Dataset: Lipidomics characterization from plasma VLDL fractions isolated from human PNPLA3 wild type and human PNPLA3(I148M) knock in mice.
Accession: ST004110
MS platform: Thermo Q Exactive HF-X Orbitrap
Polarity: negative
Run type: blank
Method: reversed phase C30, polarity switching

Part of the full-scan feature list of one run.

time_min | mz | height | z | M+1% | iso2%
1.55 | 1165.989 | 8.7e4 | - | - | -
1.57 | 265.157 | 2.4e5 | - | - | -
1.57 | 222.898 | 1.5e5 | - | - | -
1.57 | 390.822 | 1.1e5 | - | - | -
1.57 | 445.834 | 8.9e4 | - | - | -
1.58 | 249.213 | 1.1e5 | - | - | -
1.60 | 227.906 | 1.6e5 | - | - | -
1.60 | 248.949 | 1.3e5 | - | - | -
1.60 | 214.879 | 1.0e5 | - | - | -
1.60 | 1733.942 | 8.0e4 | - | - | -
1.61 | 239.067 | 7.3e4 | - | - | -
1.63 | 249.007 | 1.9e5 | - | - | -
1.63 | 394.928 | 8.4e4 | - | - | -
1.64 | 248.944 | 1.8e5 | - | - | -
1.64 | 224.803 | 1.5e5 | - | - | -
1.64 | 380.931 | 1.4e5 | - | - | -
1.66 | 227.793 | 1.0e5 | - | - | -
1.67 | 289.088 | 1.3e5 | - | - | -
1.69 | 210.898 | 7.5e4 | - | - | -
1.72 | 249.002 | 1.7e5 | - | - | -
1.72 | 248.940 | 1.6e5 | - | - | -
1.73 | 297.153 | 1.8e5 | - | - | -
1.75 | 394.928 | 7.3e4 | - | - | -
1.82 | 357.905 | 1.8e5 | - | - | -
1.87 | 446.768 | 1.0e5 | - | - | -
1.87 | 233.154 | 9.0e4 | - | - | -
1.88 | 249.006 | 1.8e5 | - | - | -
1.88 | 454.800 | 8.1e4 | - | - | -
1.90 | 347.877 | 2.0e5 | - | - | -
1.91 | 371.876 | 2.1e5 | - | - | -
1.91 | 481.924 | 1.2e5 | - | - | -
1.92 | 359.903 | 8.6e4 | - | - | -
1.94 | 437.803 | 1.0e5 | - | - | -
1.98 | 349.874 | 1.7e5 | - | - | -
2.00 | 435.805 | 8.7e4 | - | - | -
2.01 | 438.808 | 1.0e5 | - | - | -
2.01 | 456.798 | 1.0e5 | - | - | -
2.03 | 401.088 | 1.8e5 | - | - | -
2.03 | 283.192 | 8.8e4 | - | - | -
2.03 | 235.919 | 7.3e4 | - | - | -
2.04 | 383.078 | 1.6e5 | - | - | -
2.07 | 224.879 | 1.1e5 | - | - | -
2.07 | 362.876 | 8.8e4 | - | - | -
2.07 | 267.919 | 8.3e4 | - | - | -
2.07 | 250.981 | 7.3e4 | - | - | -
2.09 | 440.890 | 9.2e4 | - | - | -
2.09 | 346.996 | 7.4e4 | - | - | -
2.13 | 448.766 | 7.1e4 | - | - | -
2.15 | 249.004 | 1.8e5 | - | - | -
2.18 | 1366.977 | 8.4e4 | - | - | -
2.21 | 249.002 | 2.0e5 | - | - | -
2.25 | 249.006 | 2.1e5 | - | - | -
2.28 | 249.023 | 1.2e5 | - | - | -
2.31 | 401.088 | 1.7e5 | - | - | -
2.31 | 209.045 | 1.4e5 | - | - | -
2.31 | 1766.948 | 9.6e4 | - | - | -
2.31 | 274.914 | 8.0e4 | - | - | -
2.39 | 248.940 | 2.2e5 | - | - | -
2.39 | 447.832 | 9.0e4 | - | - | -
2.41 | 224.883 | 1.1e5 | - | - | -
2.46 | 331.973 | 8.6e4 | - | - | -
2.48 | 249.002 | 2.0e5 | - | - | -
2.48 | 248.949 | 1.5e5 | - | - | -
2.49 | 325.185 | 2.0e5 | - | - | -
2.49 | 248.829 | 7.2e4 | - | - | -
2.51 | 456.898 | 7.2e4 | - | - | -
2.52 | 248.954 | 2.4e5 | - | - | -
2.52 | 285.909 | 8.2e4 | - | - | -
2.54 | 485.140 | 1.2e5 | - | - | -
2.57 | 426.886 | 1.5e5 | - | - | -
2.60 | 492.856 | 7.7e4 | - | - | -
2.60 | 1633.949 | 7.5e4 | - | - | -
2.61 | 224.880 | 1.1e5 | - | - | -
2.61 | 466.945 | 7.8e4 | - | - | -
2.63 | 248.776 | 7.2e4 | - | - | -
2.67 | 392.820 | 1.5e5 | - | - | -
2.69 | 362.876 | 7.1e4 | - | - | -
2.72 | 224.882 | 1.1e5 | - | - | -
2.72 | 248.830 | 7.4e4 | - | - | -
2.75 | 394.891 | 8.1e4 | - | - | -
2.78 | 1733.941 | 1.3e5 | - | - | -
2.81 | 383.078 | 2.5e5 | - | - | -
2.81 | 505.115 | 8.1e4 | - | - | -
2.82 | 248.731 | 2.2e5 | - | - | -
2.82 | 209.045 | 1.2e5 | - | - | -
2.82 | 228.070 | 7.1e4 | - | - | -
2.84 | 249.220 | 1.1e5 | - | - | -
2.85 | 212.979 | 8.0e4 | - | - | -
2.85 | 235.919 | 7.1e4 | - | - | -
2.88 | 248.940 | 2.3e5 | - | - | -
2.88 | 346.997 | 8.6e4 | - | - | -
2.91 | 224.878 | 1.1e5 | - | - | -
2.94 | 304.915 | 8.8e4 | - | - | -
2.94 | 274.914 | 7.4e4 | - | - | -
2.97 | 1733.943 | 9.1e4 | - | - | -
2.97 | 447.832 | 7.6e4 | - | - | -
2.97 | 335.993 | 7.3e4 | - | - | -
2.99 | 272.899 | 7.6e4 | - | - | -
3.02 | 313.072 | 9.4e4 | - | - | -
3.03 | 582.909 | 8.3e4 | - | - | -
3.03 | 339.201 | 7.8e4 | - | - | -
3.09 | 1366.977 | 7.6e4 | - | - | -
3.10 | 312.921 | 7.1e4 | - | - | -
3.14 | 224.883 | 1.0e5 | - | - | -
3.14 | 644.961 | 8.6e4 | - | - | -
3.15 | 249.006 | 2.3e5 | - | - | -
3.15 | 505.115 | 8.2e4 | - | - | -
3.17 | 313.072 | 8.7e4 | - | - | -
3.18 | 335.052 | 9.5e4 | - | - | -
3.20 | 285.909 | 8.8e4 | - | - | -
3.21 | 242.177 | 8.3e4 | - | - | -
3.25 | 248.949 | 1.8e5 | - | - | -
3.32 | 401.088 | 1.5e5 | - | - | -
3.32 | 249.213 | 1.4e5 | - | - | -
3.32 | 447.832 | 7.5e4 | - | - | -
3.38 | 250.981 | 8.2e4 | - | - | -
3.41 | 616.870 | 7.1e4 | - | - | -
3.42 | 208.073 | 7.5e4 | - | - | -
3.45 | 250.160 | 7.4e4 | - | - | -
3.47 | 561.878 | 1.1e5 | - | - | -
3.47 | 1766.951 | 8.0e4 | - | - | -
3.48 | 1865.938 | 1.9e5 | - | - | -
3.48 | 1965.929 | 8.7e4 | - | - | -
3.48 | 456.898 | 7.3e4 | - | - | -
3.49 | 249.023 | 1.3e5 | - | - | -
3.52 | 285.909 | 1.1e5 | - | - | -
3.54 | 226.966 | 9.9e4 | - | - | -
3.55 | 446.906 | 8.8e4 | - | - | -
3.57 | 248.829 | 7.9e4 | - | - | -
3.60 | 522.910 | 8.0e4 | - | - | -
3.63 | 350.271 | 2.2e5 | 1 | 29 | -
3.63 | 383.078 | 2.1e5 | - | - | -
3.63 | 313.073 | 1.1e5 | - | - | -
3.64 | 249.002 | 2.4e5 | - | - | -
3.66 | 248.949 | 1.7e5 | - | - | -
3.67 | 1165.988 | 9.5e4 | - | - | -
3.67 | 335.052 | 7.3e4 | - | - | -
3.69 | 586.838 | 9.2e4 | - | - | -
3.69 | 508.894 | 8.9e4 | - | - | -
3.69 | 658.820 | 8.1e4 | - | - | -
3.69 | 249.014 | 7.2e4 | - | - | -
3.73 | 492.856 | 7.9e4 | - | - | -
3.73 | 486.952 | 7.6e4 | - | - | -
3.75 | 437.803 | 7.2e4 | - | - | -
3.81 | 522.910 | 7.7e4 | - | - | -
3.81 | 490.859 | 7.5e4 | - | - | -
3.81 | 227.793 | 7.4e4 | - | - | -
3.84 | 586.839 | 7.4e4 | - | - | -
3.87 | 446.907 | 9.2e4 | - | - | -
3.87 | 331.973 | 7.4e4 | - | - | -
3.90 | 357.062 | 2.1e5 | - | - | -
3.90 | 1766.948 | 1.3e5 | - | - | -
3.90 | 1833.934 | 9.4e4 | - | - | -
3.93 | 610.843 | 8.8e4 | - | - | -
3.96 | 248.945 | 2.3e5 | - | - | -
3.98 | 224.882 | 1.0e5 | - | - | -
4.06 | 1533.957 | 7.5e4 | - | - | -
4.09 | 642.807 | 1.0e5 | - | - | -
4.09 | 204.956 | 8.6e4 | - | - | -
4.09 | 250.981 | 7.1e4 | - | - | -
4.12 | 335.052 | 7.9e4 | - | - | -
4.12 | 590.898 | 7.2e4 | - | - | -
4.15 | 272.899 | 7.1e4 | - | - | -
4.16 | 346.997 | 8.4e4 | - | - | -
4.18 | 508.894 | 1.0e5 | - | - | -
4.18 | 281.084 | 7.5e4 | - | - | -
4.19 | 224.879 | 1.6e5 | - | - | -
4.21 | 312.921 | 8.1e4 | - | - | -
4.22 | 576.883 | 8.3e4 | - | - | -
4.24 | 248.829 | 9.0e4 | - | - | -
4.25 | 249.002 | 2.5e5 | - | - | -
4.25 | 588.836 | 7.6e4 | - | - | -
4.25 | 490.859 | 7.5e4 | - | - | -
4.28 | 304.914 | 8.7e4 | - | - | -
4.28 | 514.894 | 7.3e4 | - | - | -
4.30 | 573.891 | 7.8e4 | - | - | -
4.33 | 338.271 | 2.4e5 | - | - | -
4.34 | 1633.948 | 1.1e5 | - | - | -
4.34 | 249.964 | 8.2e4 | - | - | -
4.36 | 548.883 | 7.2e4 | - | - | -
4.37 | 242.177 | 7.7e4 | - | - | -
4.43 | 694.958 | 7.7e4 | - | - | -
4.43 | 460.892 | 7.4e4 | - | - | -
4.43 | 1833.935 | 7.1e4 | - | - | -
4.45 | 249.007 | 2.4e5 | - | - | -
4.45 | 490.859 | 7.9e4 | - | - | -
4.46 | 542.854 | 8.7e4 | - | - | -
4.47 | 228.070 | 7.3e4 | - | - | -
4.49 | 359.903 | 7.1e4 | - | - | -
4.50 | 250.981 | 7.4e4 | - | - | -
4.52 | 224.881 | 1.4e5 | - | - | -
4.52 | 331.973 | 8.1e4 | - | - | -
4.52 | 235.919 | 7.9e4 | - | - | -
4.53 | 248.939 | 2.0e5 | - | - | -
4.53 | 508.893 | 8.5e4 | - | - | -
4.53 | 694.958 | 7.4e4 | - | - | -
4.53 | 514.894 | 7.3e4 | - | - | -
4.55 | 401.088 | 1.7e5 | - | - | -
4.55 | 209.045 | 9.8e4 | - | - | -
4.56 | 383.078 | 1.8e5 | - | - | -
4.56 | 249.964 | 9.3e4 | - | - | -
4.56 | 1165.988 | 8.1e4 | - | - | -
4.56 | 356.914 | 7.9e4 | - | - | -
4.58 | 326.270 | 1.3e5 | - | - | -
4.62 | 249.213 | 1.6e5 | - | - | -
4.62 | 486.952 | 8.5e4 | - | - | -
4.64 | 274.914 | 8.6e4 | - | - | -
4.65 | 644.961 | 7.7e4 | - | - | -
4.67 | 233.154 | 7.2e4 | - | - | -
4.68 | 226.965 | 7.9e4 | - | - | -
4.68 | 472.911 | 7.5e4 | - | - | -
4.70 | 638.813 | 9.0e4 | - | - | -
4.70 | 250.160 | 7.6e4 | - | - | -
4.71 | 576.883 | 9.7e4 | - | - | -
4.71 | 356.914 | 7.8e4 | - | - | -
4.74 | 249.007 | 2.3e5 | - | - | -
4.76 | 249.964 | 7.9e4 | - | - | -
4.79 | 1733.944 | 9.1e4 | - | - | -
4.80 | 1366.978 | 9.4e4 | - | - | -
4.85 | 221.082 | 8.4e4 | - | - | -
4.85 | 668.842 | 7.1e4 | - | - | -
4.86 | 1865.940 | 2.3e5 | 1 | 27 | -
4.86 | 249.051 | 1.6e5 | - | - | -
4.86 | 249.118 | 8.1e4 | - | - | -
4.88 | 248.949 | 1.8e5 | - | - | -
4.88 | 224.878 | 1.3e5 | - | - | -
4.88 | 602.854 | 9.2e4 | - | - | -
4.89 | 248.940 | 2.3e5 | - | - | -
4.89 | 554.939 | 8.4e4 | - | - | -
4.89 | 352.299 | 7.2e4 | - | - | -
4.92 | 401.088 | 1.5e5 | - | - | -
4.98 | 236.930 | 1.1e5 | - | - | -
4.99 | 534.932 | 8.7e4 | - | - | -
5.01 | 249.006 | 2.5e5 | - | - | -
5.01 | 494.853 | 7.3e4 | - | - | -
5.02 | 248.949 | 2.0e5 | - | - | -
5.02 | 224.880 | 1.5e5 | - | - | -
5.04 | 638.813 | 9.3e4 | - | - | -
5.04 | 249.964 | 7.8e4 | - | - | -
5.05 | 508.894 | 8.9e4 | - | - | -
5.05 | 239.903 | 8.8e4 | - | - | -
5.05 | 486.953 | 8.1e4 | - | - | -
5.07 | 490.859 | 8.8e4 | - | - | -
5.07 | 588.836 | 7.2e4 | - | - | -
5.08 | 304.914 | 8.5e4 | - | - | -
5.13 | 249.220 | 1.6e5 | - | - | -
5.16 | 506.872 | 9.0e4 | - | - | -
5.17 | 383.078 | 2.2e5 | - | - | -
5.17 | 248.945 | 2.1e5 | - | - | -
5.17 | 209.045 | 1.5e5 | - | - | -
5.17 | 204.957 | 9.4e4 | - | - | -
5.19 | 249.006 | 2.4e5 | - | - | -
5.19 | 1833.939 | 1.0e5 | - | - | -
5.19 | 1733.944 | 9.7e4 | - | - | -
5.20 | 514.921 | 1.0e5 | - | - | -
5.22 | 249.964 | 7.1e4 | - | - | -
5.23 | 494.853 | 8.4e4 | - | - | -
5.25 | 249.002 | 2.4e5 | - | - | -
5.26 | 584.841 | 8.5e4 | - | - | -
5.26 | 242.177 | 8.4e4 | - | - | -
5.31 | 356.888 | 8.6e4 | - | - | -
5.31 | 1533.956 | 8.4e4 | - | - | -
5.31 | 222.878 | 7.3e4 | - | - | -
5.32 | 522.910 | 8.7e4 | - | - | -
5.32 | 356.914 | 8.1e4 | - | - | -
5.32 | 486.952 | 7.8e4 | - | - | -
5.35 | 472.936 | 1.2e5 | - | - | -
5.35 | 514.894 | 7.7e4 | - | - | -
5.36 | 248.949 | 2.0e5 | - | - | -
5.36 | 1305.951 | 7.9e4 | - | - | -
5.39 | 248.939 | 2.3e5 | - | - | -
5.41 | 285.909 | 7.3e4 | - | - | -
5.42 | 666.844 | 7.7e4 | - | - | -
5.47 | 249.219 | 1.5e5 | - | - | -
5.47 | 456.898 | 9.5e4 | - | - | -
5.53 | 1766.949 | 1.3e5 | - | - | -
5.53 | 245.989 | 1.0e5 | - | - | -
5.54 | 224.876 | 1.1e5 | - | - | -
5.54 | 353.955 | 7.3e4 | - | - | -
5.57 | 249.964 | 7.8e4 | - | - | -
5.59 | 621.868 | 8.5e4 | - | - | -
5.59 | 514.894 | 7.1e4 | - | - | -
5.63 | 235.919 | 8.0e4 | - | - | -
5.63 | 229.051 | 7.2e4 | - | - | -
5.63 | 554.939 | 7.1e4 | - | - | -
5.65 | 249.964 | 8.2e4 | - | - | -
5.65 | 460.892 | 7.2e4 | - | - | -
5.66 | 209.045 | 1.1e5 | - | - | -
5.68 | 248.829 | 9.0e4 | - | - | -
5.68 | 838.947 | 7.7e4 | - | - | -
5.69 | 638.813 | 9.1e4 | - | - | -
5.69 | 285.909 | 7.8e4 | - | - | -
5.69 | 249.120 | 7.6e4 | - | - | -
5.71 | 534.932 | 9.6e4 | - | - | -
5.71 | 371.119 | 8.6e4 | - | - | -
5.71 | 242.177 | 8.4e4 | - | - | -
5.71 | 346.997 | 7.9e4 | - | - | -
5.72 | 522.910 | 9.4e4 | - | - | -
5.74 | 335.993 | 8.0e4 | - | - | -
5.74 | 490.859 | 7.8e4 | - | - | -
5.74 | 356.914 | 7.8e4 | - | - | -
5.75 | 331.973 | 9.2e4 | - | - | -
5.75 | 304.914 | 8.9e4 | - | - | -
5.75 | 229.008 | 8.5e4 | - | - | -
5.75 | 1833.930 | 8.5e4 | - | - | -
5.75 | 548.883 | 8.5e4 | - | - | -
5.76 | 248.949 | 2.2e5 | - | - | -
5.78 | 634.881 | 9.6e4 | - | - | -
5.79 | 224.880 | 1.5e5 | - | - | -
5.79 | 1733.942 | 8.9e4 | - | - | -
5.82 | 1866.940 | 9.7e4 | - | - | -
5.82 | 230.956 | 9.3e4 | - | - | -
5.82 | 313.072 | 7.7e4 | - | - | -
5.85 | 514.894 | 9.7e4 | - | - | -
5.85 | 576.882 | 8.2e4 | - | - | -
5.88 | 1165.988 | 1.0e5 | - | - | -
5.90 | 248.945 | 2.5e5 | - | - | -
5.90 | 331.973 | 1.2e5 | - | - | -
5.93 | 224.876 | 1.5e5 | - | - | -
5.93 | 1833.933 | 7.8e4 | - | - | -
5.94 | 571.894 | 7.2e4 | - | - | -
6.00 | 584.841 | 9.7e4 | - | - | -
6.00 | 348.857 | 7.4e4 | - | - | -
6.02 | 401.088 | 1.6e5 | - | - | -
6.02 | 668.842 | 8.0e4 | - | - | -
6.03 | 1733.940 | 9.6e4 | - | - | -
6.03 | 248.831 | 9.2e4 | - | - | -
6.03 | 632.883 | 7.9e4 | - | - | -
6.05 | 1633.946 | 1.1e5 | - | - | -
6.05 | 249.964 | 7.3e4 | - | - | -
6.08 | 248.945 | 2.4e5 | - | - | -
6.08 | 310.931 | 1.5e5 | - | - | -
6.09 | 285.909 | 7.7e4 | - | - | -
6.11 | 490.859 | 7.3e4 | - | - | -
6.14 | 335.993 | 7.1e4 | - | - | -
6.15 | 208.073 | 7.3e4 | - | - | -
6.17 | 247.796 | 8.3e4 | - | - | -
6.17 | 249.173 | 8.2e4 | - | - | -
6.18 | 304.914 | 9.1e4 | - | - | -
6.18 | 248.827 | 7.7e4 | - | - | -
6.18 | 251.092 | 7.7e4 | - | - | -
6.19 | 514.894 | 8.0e4 | - | - | -
6.21 | 242.176 | 8.7e4 | - | - | -
6.22 | 494.853 | 7.5e4 | - | - | -
6.24 | 561.879 | 9.1e4 | - | - | -
6.25 | 1733.938 | 1.1e5 | - | - | -
6.25 | 348.857 | 9.1e4 | - | - | -
6.27 | 249.117 | 9.0e4 | - | - | -
6.27 | 371.119 | 7.4e4 | - | - | -
6.28 | 331.973 | 7.8e4 | - | - | -
6.30 | 249.213 | 1.1e5 | - | - | -
6.30 | 313.072 | 9.4e4 | - | - | -
6.30 | 250.981 | 7.3e4 | - | - | -
6.31 | 688.787 | 7.6e4 | - | - | -
6.36 | 1833.936 | 8.0e4 | - | - | -
6.37 | 249.023 | 1.4e5 | - | - | -
6.39 | 248.830 | 1.0e5 | - | - | -
6.40 | 249.120 | 8.0e4 | - | - | -
6.40 | 249.439 | 8.0e4 | - | - | -
6.43 | 554.939 | 7.5e4 | - | - | -
6.45 | 249.213 | 1.4e5 | - | - | -
6.45 | 522.910 | 8.1e4 | - | - | -
6.45 | 576.882 | 7.1e4 | - | - | -
6.46 | 248.827 | 1.1e5 | - | - | -
6.48 | 644.961 | 1.3e5 | - | - | -
6.49 | 456.898 | 1.1e5 | - | - | -
6.52 | 1866.943 | 1.1e5 | - | - | -
6.52 | 548.883 | 8.1e4 | - | - | -
6.54 | 542.853 | 1.1e5 | - | - | -
6.54 | 609.850 | 9.1e4 | - | - | -
6.55 | 1965.929 | 1.1e5 | - | - | -
6.55 | 584.841 | 9.3e4 | - | - | -
6.55 | 346.997 | 7.4e4 | - | - | -
6.56 | 239.067 | 7.4e4 | - | - | -
6.58 | 248.775 | 1.2e5 | - | - | -
6.58 | 249.118 | 1.1e5 | - | - | -
6.59 | 640.810 | 1.9e5 | - | - | -
6.59 | 249.023 | 1.8e5 | - | - | -
6.59 | 471.943 | 9.1e4 | - | - | -
6.59 | 229.050 | 8.6e4 | - | - | -
6.59 | 566.893 | 7.9e4 | - | - | -
6.61 | 504.877 | 9.7e4 | - | - | -
6.61 | 692.781 | 9.6e4 | - | - | -
6.62 | 844.949 | 1.1e5 | - | - | -
6.62 | 249.014 | 8.8e4 | - | - | -
6.64 | 251.092 | 1.2e5 | - | - | -
6.65 | 508.893 | 1.1e5 | - | - | -
6.65 | 694.958 | 9.5e4 | - | - | -
6.67 | 636.878 | 1.0e5 | - | - | -
6.68 | 247.795 | 1.0e5 | - | - | -
6.68 | 480.961 | 8.7e4 | - | - | -
6.68 | 626.856 | 7.5e4 | - | - | -
6.68 | 574.819 | 7.4e4 | - | - | -
6.68 | 376.068 | 7.1e4 | - | - | -
6.70 | 794.951 | 2.2e5 | - | - | -
6.70 | 500.907 | 1.3e5 | - | - | -
6.70 | 756.947 | 9.0e4 | - | - | -
6.70 | 230.956 | 7.7e4 | - | - | -
6.71 | 346.860 | 9.9e4 | - | - | -
6.71 | 209.045 | 9.0e4 | - | - | -
